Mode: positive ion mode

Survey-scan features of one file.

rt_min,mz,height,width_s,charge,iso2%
12.35,159.977,1.0e1,5,-,-
12.35,128.955,1.6e1,3,-,-
12.35,158.006,1.5e1,4,-,-
12.37,165.996,1.3e1,9,-,-
12.38,335.280,1.4e1,5,-,-
12.38,896.440,8.1e0,5,-,-
12.39,223.994,2.7e1,6,-,-
12.39,142.993,1.3e1,5,-,-
12.40,141.966,3.7e1,3,-,-
12.40,145.959,1.4e1,6,-,-
12.41,111.986,1.0e1,5,-,-
12.42,335.265,1.4e1,4,-,-
12.43,158.006,1.7e1,13,-,-
12.45,841.515,1.5e1,4,-,-
12.46,243.894,1.5e1,4,-,-
12.46,137.970,1.4e1,7,-,-
12.47,182.975,3.1e1,4,-,-
12.47,241.888,2.1e1,5,-,-
12.47,156.997,1.1e1,2,-,-
12.48,128.957,1.6e1,5,-,-
12.48,114.018,1.0e1,8,-,-
12.49,480.309,2.1e1,4,-,-
12.49,895.416,1.6e1,5,-,-
12.49,130.014,9.1e0,7,-,-
12.50,154.979,2.0e1,6,-,-
12.50,481.328,1.0e1,4,-,-
12.50,897.431,9.1e0,4,-,-
12.51,893.429,1.2e1,5,-,-
12.52,143.966,3.5e1,11,-,-
12.52,128.953,2.0e1,12,-,-
12.52,140.961,1.2e1,4,-,-
12.52,143.963,2.2e1,4,-,-
12.54,145.959,1.6e1,4,-,-
12.54,178.996,1.0e1,8,-,-
12.56,141.962,3.2e1,5,-,-
12.56,840.502,2.8e1,4,1,-
12.56,512.410,1.9e1,6,-,-
12.56,335.282,1.5e1,4,-,-
12.56,313.910,1.3e1,9,-,-
12.57,149.028,3.0e1,8,-,-
12.58,140.999,2.6e1,14,-,-
12.58,301.144,1.4e1,6,-,-
12.58,140.960,1.2e1,3,-,-
12.60,117.964,1.6e1,12,-,-
12.60,159.979,9.1e0,6,-,-
12.60,112.962,9.1e0,4,-,-
12.60,101.511,8.2e0,9,-,-
12.61,101.075,1.8e1,2,-,-
12.61,114.019,9.1e0,5,-,-
12.62,301.150,9.1e0,7,-,-
12.62,149.961,8.1e0,3,-,-
12.63,241.892,2.5e1,6,-,-
12.63,111.985,1.1e1,6,-,-
12.63,451.365,8.1e0,6,-,-
12.63,182.969,2.8e1,14,-,-
12.64,143.965,3.3e1,5,-,-
12.65,141.001,2.7e1,13,-,-
12.66,137.968,1.6e1,3,-,-
12.66,896.437,1.4e1,4,-,-
12.66,517.377,9.1e0,7,-,-
12.66,284.917,8.1e0,3,-,-
12.68,468.389,2.1e1,4,-,-
12.68,857.543,9.1e0,3,-,-
12.68,473.346,1.9e1,4,-,-
12.68,245.888,1.1e1,6,-,-
12.68,101.012,1.0e1,8,-,-
12.69,141.961,3.5e1,5,-,-
12.69,223.993,1.9e1,5,-,-
12.69,897.437,1.3e1,8,-,-
12.73,840.517,2.8e1,20,-,-
12.73,145.957,1.6e1,7,-,-
12.73,142.997,1.5e1,6,-,-
12.74,158.003,1.8e1,3,-,-
12.74,856.535,1.6e1,13,-,-
12.74,101.076,1.0e1,10,-,-
12.74,143.965,4.4e1,21,-,-
12.76,154.978,1.9e1,3,-,-
12.76,158.007,1.4e1,8,-,-
12.76,153.971,8.1e0,4,-,-
12.77,429.329,2.5e1,6,-,-
12.78,165.988,2.2e1,8,-,-
12.78,138.983,1.0e1,5,-,-
12.79,144.981,1.1e1,7,-,-
12.79,100.013,1.5e1,12,-,-
12.81,407.338,1.1e1,3,-,-
12.82,245.888,1.2e1,4,-,-
12.83,840.506,3.2e1,11,-,-
12.84,243.892,2.0e1,12,-,-
12.84,223.996,2.0e1,6,-,-
12.85,112.520,2.7e1,31,-,-
12.85,153.971,1.0e1,6,-,-
12.85,115.971,3.0e1,8,-,-
12.85,408.372,1.3e1,8,-,-
12.85,140.959,1.3e1,9,-,-
12.85,144.983,1.2e1,5,-,-
12.85,142.992,1.1e1,5,-,-
12.85,861.484,8.1e0,4,-,-
12.86,841.520,1.6e1,7,-,-
12.86,897.421,1.5e1,3,-,-
12.87,113.968,3.7e1,11,-,-
12.87,141.001,3.4e1,15,-,-
12.87,385.304,1.9e1,5,-,-
12.87,145.957,1.1e1,2,-,-
12.88,184.993,4.7e1,7,-,-
12.88,158.969,4.6e1,13,-,-
12.88,429.329,2.5e1,3,-,-
12.88,856.535,1.4e1,3,-,-
12.90,896.421,1.5e1,6,-,-
12.90,156.996,1.2e1,6,-,-
12.90,101.073,1.1e1,6,-,-
12.90,149.028,9.1e0,6,-,-
12.90,468.397,1.1e1,6,-,-
12.91,241.892,2.4e1,11,-,-
12.91,385.296,1.8e1,5,-,-
12.91,145.962,1.5e1,4,-,-
12.93,112.518,2.0e1,4,-,-
12.93,158.006,1.6e1,5,-,-
12.94,100.963,1.0e1,6,-,-
12.95,856.531,1.8e1,6,-,-
12.95,896.446,1.8e1,5,-,-
12.95,313.912,1.3e1,6,-,-
12.96,840.520,2.9e1,4,-,-
12.96,115.968,2.7e1,17,-,-
12.96,128.957,1.3e1,3,-,-
12.96,182.967,3.5e1,4,-,-
12.96,178.997,1.0e1,5,-,-
12.97,141.965,4.5e1,18,-,-
12.97,165.993,1.8e1,7,-,-
12.97,340.370,9.1e0,4,-,-
12.99,895.433,3.2e1,20,-,-
12.99,145.959,1.9e1,5,-,-
12.99,509.296,1.1e1,6,-,-
13.00,113.971,2.7e1,3,-,-
13.00,113.015,2.0e1,4,-,-
13.00,100.014,1.4e1,10,-,-
13.01,154.978,1.8e1,3,-,-
13.01,245.884,1.5e1,4,-,-
13.02,531.415,2.1e1,5,-,-
13.02,465.221,1.6e1,4,-,-
13.02,588.370,1.1e1,5,-,-
13.02,893.417,1.1e1,8,-,-
13.02,678.480,8.1e0,3,-,-
13.03,158.966,3.1e1,5,-,-
13.03,466.224,1.3e1,2,-,-
13.04,223.993,2.4e1,7,-,-
13.04,142.999,1.9e1,4,-,-
13.05,243.896,2.7e1,15,-,-
13.05,137.972,1.2e1,5,-,-
13.07,114.018,1.2e1,2,-,-
13.07,895.443,2.9e1,5,-,-
13.08,856.544,1.9e1,9,-,-
13.08,841.504,1.4e1,10,-,-
13.08,138.976,1.1e1,5,-,-
13.09,241.888,1.9e1,7,-,-
13.09,128.959,1.4e1,5,-,-
13.09,429.312,9.0e0,4,-,-
13.11,178.997,1.2e1,15,-,-
13.11,112.970,1.2e1,5,-,-
13.11,313.917,1.1e1,6,-,-
13.12,196.003,8.1e0,9,-,-
13.13,115.967,2.8e1,11,-,-
13.14,531.412,2.1e1,4,-,-
13.14,893.425,1.3e1,8,-,-
13.14,284.917,1.1e1,6,-,-
13.15,897.425,1.7e1,3,-,-
13.15,128.953,1.3e1,14,-,-
13.16,186.984,3.2e1,12,-,-
13.16,117.964,1.4e1,11,-,-
13.17,153.964,1.0e1,4,-,-
13.18,340.359,1.3e1,9,-,-
13.18,100.960,8.1e0,6,-,-
13.19,113.970,2.4e1,5,-,-
13.19,245.886,1.2e1,5,-,-
13.20,895.426,3.0e1,8,-,-
13.20,137.971,1.2e1,5,-,-
13.20,795.438,9.1e0,3,-,-
13.21,101.077,1.4e1,7,-,-
13.21,429.319,1.0e1,3,-,-
13.23,241.889,1.9e1,5,-,-
13.23,223.994,1.8e1,3,-,-
13.23,144.988,1.3e1,10,-,-
13.24,140.999,3.5e1,8,-,-
13.25,165.993,1.9e1,15,-,-
13.25,898.443,8.1e0,4,-,-
13.27,526.442,1.5e1,5,-,-
13.27,256.927,9.2e0,4,-,-
13.29,182.965,2.5e1,6,-,-
13.29,337.287,1.7e1,5,-,-
13.29,140.961,1.6e1,9,-,-
13.29,100.017,1.3e1,5,-,-
13.29,156.998,9.1e0,3,-,-
13.29,182.971,3.7e1,17,-,-
13.30,158.969,3.5e1,3,-,-
13.30,145.962,2.6e1,10,-,-
13.32,861.496,1.0e1,10,-,-
13.34,138.983,1.3e1,7,-,-
13.34,335.265,1.2e1,3,-,-
13.35,895.415,2.7e1,3,1,-
13.36,142.997,1.8e1,7,-,-
13.37,113.966,2.5e1,6,-,-
13.37,125.977,9.1e0,4,-,-
13.38,115.969,3.2e1,38,-,-
13.38,112.521,3.1e1,23,-,-
13.38,898.415,1.1e1,7,-,-
13.39,840.498,3.4e1,3,-,-
13.40,840.515,4.4e1,25,1,-
13.40,186.982,3.3e1,4,-,-
13.40,140.997,3.2e1,7,-,-
13.40,243.889,3.0e1,11,-,-
13.40,117.965,2.2e1,6,-,-
13.40,856.537,2.0e1,13,-,-
13.40,101.513,9.1e0,7,-,-
13.44,113.970,2.7e1,3,-,-
13.44,313.913,1.1e1,12,-,-
13.45,158.968,2.6e1,10,-,-
13.45,895.429,2.8e1,15,-,-
13.45,223.998,2.0e1,6,-,-
13.45,340.363,1.3e1,5,-,-
13.48,113.965,2.5e1,2,-,-
13.48,141.963,2.5e1,9,-,-
13.49,158.008,1.0e1,8,-,-
13.49,492.292,9.1e0,4,-,-
13.50,447.255,2.9e1,3,-,-
13.50,856.532,1.7e1,3,-,-
13.51,182.970,3.2e1,5,-,-
13.51,302.980,1.9e1,5,-,-
13.51,114.017,1.6e1,5,-,-
13.52,491.287,3.8e1,10,-,-
13.52,861.498,1.1e1,3,-,-
13.53,614.488,1.2e1,9,-,-
13.53,857.531,1.1e1,5,-,-
13.53,578.203,9.3e0,5,-,-
13.53,304.972,8.1e0,3,-,-
13.53,153.965,8.1e0,7,-,-
13.54,447.262,3.1e1,3,-,-
13.54,337.275,2.6e1,8,-,-
13.54,896.434,1.6e1,7,-,-
13.54,443.335,1.5e1,5,-,-
13.55,509.295,2.3e1,11,-,-
13.55,540.203,1.1e1,3,-,-
13.55,156.996,1.1e1,4,-,-
13.56,537.205,1.2e1,2,-,-
13.56,893.429,9.2e0,4,-,-
13.56,541.193,2.0e1,4,-,-
13.56,284.919,1.8e1,4,-,-
13.56,856.537,1.6e1,8,-,-
13.56,165.998,1.3e1,6,-,-
13.57,483.284,2.7e1,6,-,-
13.57,256.924,1.6e1,8,-,-
13.57,492.289,8.1e0,4,-,-
13.58,290.611,1.1e1,10,-,-
13.58,124.968,9.6e0,9,-,-
13.59,223.994,1.8e1,4,-,-
13.59,443.352,1.4e1,3,-,-
13.59,466.281,1.4e1,5,-,-
13.59,100.962,8.9e0,4,-,-
13.60,141.986,3.9e1,5,-,-
13.60,182.974,3.6e1,4,-,-
13.60,145.961,2.9e1,15,-,-
13.61,447.256,3.8e1,11,-,-
13.61,290.617,1.4e1,6,-,-
13.62,505.256,2.1e1,7,-,-
13.62,380.335,8.5e0,5,-,-
13.62,146.977,8.1e0,5,-,-
13.63,141.966,2.8e1,6,-,-
13.63,270.101,1.6e1,8,-,-
13.64,465.265,4.5e1,5,-,-
13.64,165.993,2.6e1,7,-,-
13.64,113.969,1.9e1,8,-,-
13.64,313.905,9.1e0,5,-,-
13.65,245.886,2.0e1,4,-,-
13.65,138.984,1.9e1,10,-,-
13.65,540.215,9.1e0,6,-,-
13.66,100.014,1.7e1,21,-,-
13.66,541.195,1.3e1,4,-,-
13.67,142.996,1.9e1,4,-,-
13.67,125.968,8.1e0,7,-,-
13.68,505.264,2.3e1,5,-,-
13.68,491.275,1.8e1,3,-,-
13.68,399.312,1.2e1,6,-,-
13.68,600.479,1.1e1,4,-,-
13.69,897.427,2.4e1,15,-,-
13.69,857.545,1.1e1,3,-,-
13.69,101.512,1.0e1,12,-,-
13.70,241.891,2.2e1,6,-,-
13.71,156.992,1.2e1,5,-,-
13.72,154.970,1.4e1,9,-,-
13.72,186.983,3.9e1,4,-,-
13.72,256.921,1.5e1,6,-,-
13.73,336.333,2.5e1,5,-,-
13.74,144.985,1.5e1,4,-,-
13.74,313.916,1.1e1,4,-,-
13.76,895.430,2.7e1,15,-,-
13.77,895.415,3.2e1,5,-,-
13.77,545.396,9.9e0,6,-,-
13.77,746.566,9.5e0,4,-,-
13.78,145.958,2.7e1,11,-,-
13.78,117.965,1.1e1,9,-,-
13.78,614.484,8.8e0,3,-,-
13.80,241.893,2.2e1,7,-,-
13.80,473.348,1.4e1,5,-,-
13.80,100.016,1.4e1,6,-,-
13.80,841.502,1.3e1,2,-,-
13.80,101.011,1.2e1,3,-,-
13.80,137.973,1.1e1,5,-,-
13.80,142.999,1.1e1,5,-,-
13.80,282.914,8.1e0,7,-,-
13.81,165.993,2.1e1,4,-,-
13.81,526.431,1.4e1,7,-,-
13.82,223.991,2.3e1,4,-,-
13.83,178.996,9.1e0,3,-,-
13.83,102.512,8.1e0,5,-,-
13.83,141.002,4.3e1,4,-,-
13.83,790.589,9.1e0,6,-,-
13.83,102.132,8.1e0,4,-,-
13.84,795.559,1.1e1,5,-,-
13.85,101.074,1.9e1,23,-,-
13.85,841.520,1.4e1,4,-,-
13.86,840.502,2.6e1,5,-,-
13.86,158.969,2.4e1,9,-,-
13.86,429.327,1.3e1,5,-,-
13.88,141.987,4.1e1,8,-,-
13.88,746.569,1.5e1,7,-,-
13.89,138.983,1.4e1,8,-,-
13.89,286.916,1.5e1,4,-,-
13.89,751.536,1.1e1,5,-,-
13.89,128.954,8.1e0,8,-,-
13.90,241.888,1.7e1,4,-,-
13.92,245.886,2.0e1,5,-,-
13.92,399.311,1.2e1,4,-,-
13.94,113.018,4.1e1,83,-,-
13.94,241.891,2.6e1,6,-,-
13.94,101.072,2.3e1,10,-,-
13.94,452.411,1.4e1,5,-,-
13.94,101.508,1.4e1,9,-,-
13.95,897.423,2.1e1,8,-,-
13.95,857.554,1.0e1,3,-,-
13.95,183.969,9.1e0,4,-,-
13.96,663.481,1.0e1,7,-,-
13.97,112.520,3.3e1,30,-,-
13.97,125.977,8.1e0,6,-,-
13.98,141.987,4.1e1,4,-,-
13.98,101.965,9.4e0,5,-,-
13.99,243.892,4.6e1,20,-,-
13.99,182.968,3.8e1,19,-,-
13.99,223.997,2.0e1,4,-,-
13.99,896.419,1.3e1,3,-,-
14.00,117.962,1.5e1,11,-,-
14.01,113.966,1.8e1,21,-,-
14.01,138.980,1.5e1,11,-,-
14.01,156.997,1.3e1,12,-,-
14.01,834.615,1.1e1,4,-,-
14.01,658.505,8.1e0,4,-,-
14.02,570.464,1.3e1,8,-,-
14.03,137.970,1.1e1,6,-,-
14.04,182.195,1.2e1,3,-,-
14.04,100.961,8.8e0,7,-,-
14.05,895.431,3.1e1,3,-,-
14.05,141.962,2.8e1,16,-,-
14.05,165.994,1.8e1,5,-,-
14.05,256.926,1.2e1,4,-,-
14.05,856.534,1.0e1,5,-,-
14.06,245.885,2.3e1,5,-,-
14.07,284.916,2.2e1,9,-,-
14.07,258.911,1.2e1,5,-,-
14.09,186.982,3.2e1,3,-,-
14.09,337.277,1.1e1,5,-,-
14.10,293.894,1.1e1,6,-,-
14.10,552.553,9.1e0,4,-,-
14.10,575.416,8.1e0,4,-,-
14.11,897.419,1.5e1,5,-,-
14.13,223.997,2.7e1,5,-,-
14.15,335.159,4.7e1,4,-,-
14.15,895.420,2.3e1,8,-,-
14.15,245.893,2.2e1,3,-,-
14.15,101.511,1.0e1,4,-,-
14.15,185.996,9.1e0,3,-,-
14.16,352.318,1.2e1,3,-,-
14.16,661.238,1.1e1,3,-,-
14.16,243.889,3.6e1,12,-,-
14.16,840.511,2.3e1,7,-,-
14.16,115.970,2.3e1,9,-,-
14.16,100.013,1.7e1,26,-,-
14.17,101.071,2.5e1,5,-,-
14.17,337.163,1.7e1,4,-,-
14.18,117.962,1.4e1,7,-,-
14.19,144.988,1.6e1,10,-,-
14.19,394.363,8.1e0,8,-,-
14.20,702.544,1.0e1,7,-,-
14.20,408.377,8.1e0,7,-,-
14.22,733.463,3.1e1,6,-,-
14.22,658.522,1.4e1,4,-,-
14.22,897.411,1.2e1,3,-,-
14.22,186.988,3.1e1,6,-,-
14.22,384.197,2.5e1,6,-,-
14.22,335.267,1.7e1,3,-,-
14.22,384.693,1.4e1,4,-,-
14.22,599.419,1.2e1,5,-,-
14.23,243.889,4.3e1,3,-,-
14.23,549.421,4.2e1,7,-,-
